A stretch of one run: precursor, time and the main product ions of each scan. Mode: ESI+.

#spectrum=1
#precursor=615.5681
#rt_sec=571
"mz","relative abundance %"
"101.0759","74"
"149.0337","86"
"295.8523","100"
"343.7707","77"
"352.9077","56"
"352.9378","21"
"362.8543","44"
"378.9074","44"
"412.7643","40"
"413.1937","43"
"449.1380","40"
"473.1219","50"
"495.8383","10"
"562.6930","34"
"613.5074","54"
END

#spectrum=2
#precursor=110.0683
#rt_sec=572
"mz","relative abundance %"
"99.5117","20"
"108.5153","10"
"110.0696","100"
END

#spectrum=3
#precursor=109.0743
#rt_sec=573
"mz","relative abundance %"
"109.0822","100"
END

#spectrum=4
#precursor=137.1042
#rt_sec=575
"mz","relative abundance %"
"80.9512","31"
"137.1044","100"
END

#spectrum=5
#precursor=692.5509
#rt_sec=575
"mz","relative abundance %"
"91.0566","7"
"184.8906","6"
"190.8915","6"
"216.9241","8"
"217.1913","7"
"239.1487","6"
"260.2396","9"
"290.2065","5"
"290.2465","5"
"302.2458","6"
"304.2735","5"
"328.3036","8"
"334.2654","5"
"335.2544","8"
"342.8299","6"
"344.8791","6"
"346.2716","7"
"352.8976","6"
"376.2812","46"
"376.3953","6"
"377.2731","10"
"402.3377","12"
"403.3144","5"
"403.3465","10"
"406.2924","5"
"455.2924","8"
"466.1359","6"
"469.3641","7"
"473.0005","5"
"487.3215","6"
"505.3288","6"
"540.7645","5"
"597.8920","5"
"690.1976","6"
"690.9731","6"
"692.5584","100"
END

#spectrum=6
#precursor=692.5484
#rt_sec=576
"mz","relative abundance %"
"117.0893","18"
"135.0083","20"
"142.0820","14"
"149.1268","14"
"156.0995","20"
"161.1364","36"
"166.1233","16"
"191.0822","15"
"218.9194","22"
"234.1867","13"
"236.9247","14"
"255.2070","27"
"276.0183","16"
"285.2813","25"
"302.2449","18"
"308.2125","14"
"310.3067","20"
"334.2802","26"
"353.7949","20"
"358.2682","16"
"358.8222","20"
"372.3151","19"
"376.2844","100"
"386.9782","15"
"402.3330","55"
"403.3313","18"
"406.2881","19"
"440.7867","19"
"444.3525","34"
"445.7762","22"
"525.1255","18"
"532.9337","16"
"562.3509","14"
"680.4767","20"
"685.3154","20"
"689.4758","18"
END

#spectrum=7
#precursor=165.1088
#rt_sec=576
"mz","relative abundance %"
"95.0833","48"
"108.0577","77"
"124.0855","100"
"125.0842","45"
"125.1090","91"
"138.0802","69"
END

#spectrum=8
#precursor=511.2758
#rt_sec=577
"mz","relative abundance %"
"80.9477","9"
"142.9384","100"
"144.9340","11"
"157.0776","18"
"160.9506","31"
"161.0178","23"
"180.8936","14"
"201.0530","5"
"216.9249","19"
"229.1911","11"
"251.0399","16"
"302.8511","15"
"304.9793","16"
"316.9967","12"
"321.2445","10"
"344.9897","12"
"345.7628","15"
"358.8636","13"
"370.3567","17"
"397.8562","9"
"406.8680","11"
"443.0009","6"
"465.7945","12"
"469.3900","25"
"470.3607","13"
"490.8021","16"
"491.0693","10"
"509.4205","12"
END

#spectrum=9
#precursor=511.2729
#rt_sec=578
"mz","relative abundance %"
"107.9665","8"
"142.9378","100"
"143.0928","5"
"144.9335","10"
"147.1173","9"
"160.9434","7"
"174.9344","8"
"184.8861","5"
"206.8922","8"
"208.9570","11"
"216.9223","10"
"218.9134","7"
"251.2333","9"
"271.1689","8"
"273.1381","9"
"294.9338","8"
"298.8760","5"
"306.9620","7"
"307.1955","6"
"311.0628","6"
"341.0815","9"
"352.1843","6"
"376.9010","6"
"381.1275","12"
"452.9445","4"
"462.8625","4"
"465.7781","8"
"470.0743","5"
"483.2473","5"
"490.8104","7"
END

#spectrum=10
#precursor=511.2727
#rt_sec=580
"mz","relative abundance %"
"82.9440","10"
"142.9380","100"
"144.9300","8"
"158.9599","13"
"160.9552","19"
"161.0407","8"
"173.1190","7"
"183.9834","12"
"206.8874","7"
"225.2290","9"
"252.8761","7"
"254.2475","10"
"273.9176","13"
"274.8726","7"
"276.8803","10"
"281.2974","9"
"282.2826","16"
"296.9088","11"
"306.8979","18"
"308.8841","11"
"342.7736","7"
"342.8826","8"
"344.0527","10"
"346.0170","9"
"463.7747","13"
"468.7696","5"
"505.3891","7"
"509.5078","10"
END

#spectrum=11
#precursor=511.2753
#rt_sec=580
"mz","relative abundance %"
"142.9392","100"
"144.9802","6"
"158.9651","8"
"160.9473","20"
"174.0276","11"
"190.8964","14"
"198.0183","14"
"200.9519","9"
"216.8687","9"
"217.1060","12"
"226.9498","8"
"254.2492","16"
"258.1175","8"
"281.2992","6"
"282.2709","8"
"299.3023","11"
"323.9738","6"
"327.8169","9"
"342.9911","7"
"369.1450","7"
"447.8230","8"
"465.7840","9"
"466.7876","7"
"470.3826","5"
"481.3128","10"
"509.5368","7"
"511.2789","22"
END

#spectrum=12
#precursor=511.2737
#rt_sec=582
"mz","relative abundance %"
"142.9375","100"
"158.9616","7"
"160.9493","11"
"175.9480","8"
"244.2397","4"
"252.0612","5"
"254.2488","7"
"255.2528","8"
"271.2709","8"
"274.9679","7"
"282.2779","11"
"308.8836","7"
"309.0425","7"
"453.1573","7"
"466.7769","6"
"509.0151","4"
"509.4967","17"
"511.2744","9"
END

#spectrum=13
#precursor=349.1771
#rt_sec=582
"mz","relative abundance %"
"184.8894","72"
"210.1807","68"
"280.8878","29"
"305.1783","60"
"310.9658","52"
"332.9406","56"
"347.1655","100"
END

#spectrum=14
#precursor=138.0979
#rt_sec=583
"mz","relative abundance %"
"80.9462","100"
END

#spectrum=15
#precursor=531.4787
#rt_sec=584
"mz","relative abundance %"
"142.9371","100"
"226.9440","47"
"262.8672","48"
"280.9157","62"
"291.0836","38"
"294.9557","54"
"296.9963","35"
"348.1554","43"
"362.1365","18"
"364.8441","48"
"511.2962","21"
"511.5020","21"
"529.3615","35"
END

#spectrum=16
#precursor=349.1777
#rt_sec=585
"mz","relative abundance %"
"215.0340","97"
"236.9232","27"
"239.1427","100"
"282.8250","67"
END

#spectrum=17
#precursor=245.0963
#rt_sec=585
"mz","relative abundance %"
"107.9652","8"
"124.0868","28"
"161.0172","21"
"162.0444","8"
"163.9657","25"
"176.0627","14"
"226.1232","12"
"245.0991","100"
END

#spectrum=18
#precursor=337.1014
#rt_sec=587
"mz","relative abundance %"
"83.0162","12"
"132.9848","31"
"208.9123","23"
"226.9871","20"
"270.9749","29"
"279.0771","32"
"324.1161","9"
"335.1778","26"
"337.1003","100"
END

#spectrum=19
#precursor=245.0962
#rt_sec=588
"mz","relative abundance %"
"187.0852","15"
"226.1135","15"
"245.0993","100"
END

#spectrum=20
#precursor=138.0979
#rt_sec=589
"mz","relative abundance %"
"137.0689","34"
"137.1051","22"
"138.0630","21"
"138.1007","100"
END

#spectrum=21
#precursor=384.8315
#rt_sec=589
"mz","relative abundance %"
"90.9757","65"
"141.1039","59"
"157.0843","73"
"158.9662","75"
"181.1355","14"
"215.1108","86"
"216.9202","73"
"218.9247","54"
"220.0955","23"
"249.9147","81"
"250.1439","60"
"325.1610","63"
"383.1935","10"
"383.2326","10"
"383.2744","38"
"383.3079","100"
END

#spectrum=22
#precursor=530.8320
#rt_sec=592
"mz","relative abundance %"
"158.9410","15"
"158.9619","20"
"170.0271","19"
"206.8913","10"
"226.9501","100"
"244.9552","19"
"260.8177","15"
"280.8627","14"
"300.8043","13"
"326.8774","16"
"339.0415","17"
"344.8116","8"
"345.1905","8"
"345.2399","15"
"362.9220","32"
"364.9079","22"
"416.7864","20"
"463.9121","14"
"467.1561","15"
"480.9904","20"
"510.9370","18"
"511.2784","14"
"529.2294","7"
END

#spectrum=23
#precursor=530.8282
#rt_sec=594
"mz","relative abundance %"
"158.9569","32"
"226.9514","100"
"229.0533","6"
"232.9764","14"
"268.8396","5"
"282.8827","11"
"298.1169","5"
"303.0170","16"
"346.8214","14"
"352.8278","18"
"374.8282","9"
"465.0126","7"
"482.7590","11"
"486.9598","10"
END

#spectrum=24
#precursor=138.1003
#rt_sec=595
"mz","relative abundance %"
"137.0704","14"
"137.0859","12"
"137.1041","11"
"138.0512","19"
"138.0994","100"
END

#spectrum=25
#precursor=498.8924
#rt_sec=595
"mz","relative abundance %"
"90.9747","5"
"90.9934","10"
"158.9653","5"
"176.9733","8"
"186.9030","7"
"203.0915","11"
"226.9494","100"
"294.9317","25"
"296.9908","6"
"297.9818","9"
"302.8231","9"
"310.8312","5"
"317.0786","7"
"324.7845","8"
"332.9170","5"
"337.8598","9"
"362.9199","12"
"383.9593","8"
"429.9103","9"
"430.8988","8"
"437.8591","6"
"497.3493","9"
END

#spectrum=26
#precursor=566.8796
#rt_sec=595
"mz","relative abundance %"
"90.9733","8"
"138.9030","10"
"158.9639","14"
"192.9201","13"
"226.9504","100"
"227.0112","16"
"232.9982","14"
"262.8652","9"
"282.2698","15"
"294.9332","19"
"300.8567","14"
"361.9346","7"
"362.9264","9"
"362.9536","15"
"363.9500","7"
"365.0594","10"
"365.9205","11"
"390.8546","14"
"430.8936","5"
"454.8855","7"
"478.7339","11"
"523.9060","10"
"526.9604","14"
"564.3824","11"
END

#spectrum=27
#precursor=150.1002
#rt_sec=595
"mz","relative abundance %"
"110.0616","14"
"120.0741","9"
"133.0809","5"
"134.0705","51"
"136.0982","18"
"150.1006","100"
END

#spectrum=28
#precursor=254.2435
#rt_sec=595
"mz","relative abundance %"
"131.1070","100"
"199.1667","59"
"209.1303","62"
"212.2382","93"
"239.1322","86"
END

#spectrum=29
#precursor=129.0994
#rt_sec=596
"mz","relative abundance %"
"87.0946","13"
"88.0942","15"
"129.1019","100"
END

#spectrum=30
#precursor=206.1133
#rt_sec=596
"mz","relative abundance %"
"150.0869","73"
"165.1070","10"
"167.1113","89"
"175.1166","51"
"178.0921","48"
"188.0618","52"
"188.1209","47"
"189.1166","44"
"190.0346","28"
"190.1223","100"
END

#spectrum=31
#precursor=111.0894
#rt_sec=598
"mz","relative abundance %"
"77.9992","16"
"78.9982","16"
"79.0173","16"
"79.9973","30"
"82.0203","15"
"86.9376","21"
"88.0045","40"
"92.9477","33"
"97.0063","58"
"97.0283","67"
"97.9504","29"
"97.9765","15"
"98.9608","85"
"99.0145","32"
"100.0116","100"
"100.9538","34"
"101.9650","18"
"102.9532","14"
"103.9033","16"
"106.0148","88"
"109.0143","18"
"111.0905","39"
END

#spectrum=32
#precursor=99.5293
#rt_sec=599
"mz","relative abundance %"
"79.0177","18"
"87.0041","4"
"88.0222","98"
"89.0026","4"
"90.9513","8"
"91.0242","7"
"91.1155","5"
"97.0285","100"
"98.0271","11"
END

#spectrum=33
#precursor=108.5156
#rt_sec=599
"mz","relative abundance %"
"86.0069","66"
"89.9612","74"
"96.0102","100"
"98.0185","64"
"99.0164","43"
"104.0160","42"
END

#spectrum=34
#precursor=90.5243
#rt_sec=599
"mz","relative abundance %"
"79.0169","54"
"88.0229","100"
END

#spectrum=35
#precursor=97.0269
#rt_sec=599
"mz","relative abundance %"
"78.9941","16"
"86.0064","21"
"87.0032","100"
END

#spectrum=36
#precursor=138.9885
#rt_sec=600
"mz","relative abundance %"
"84.9596","59"
"102.9691","66"
"103.9827","5"
"118.0075","5"
"119.9597","4"
"120.9795","88"
"134.0153","6"
"138.9903","100"
END

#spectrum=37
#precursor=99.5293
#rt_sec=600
"mz","relative abundance %"
"79.0173","55"
"87.0021","30"
"88.0236","100"
"95.0999","7"
"96.0102","43"
"97.0277","64"
"98.0084","10"
END

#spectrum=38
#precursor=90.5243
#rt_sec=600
"mz","relative abundance %"
"79.0184","22"
"87.9976","9"
"88.0226","100"
END

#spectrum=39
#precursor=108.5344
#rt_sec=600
"mz","relative abundance %"
"87.0027","100"
"89.9591","34"
"90.9438","24"
"90.9594","31"
"96.0098","81"
"97.0285","81"
"98.0135","35"
"98.8980","6"
"100.9576","22"
"106.0128","37"
"107.0093","30"
END

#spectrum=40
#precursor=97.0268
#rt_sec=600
"mz","relative abundance %"
"86.0056","97"
"87.0045","79"
"95.0114","100"
END

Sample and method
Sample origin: Homo sapiens
Acquired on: maXis
Study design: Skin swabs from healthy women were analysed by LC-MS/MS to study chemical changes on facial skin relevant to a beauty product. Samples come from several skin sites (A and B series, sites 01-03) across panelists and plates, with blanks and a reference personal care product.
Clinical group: healthy
Material: facial skin swab
Method: C18 reverse phase, ESI positive, maXis
Extract: ethanol-water 1:1
Dataset: Shiseido skin samples
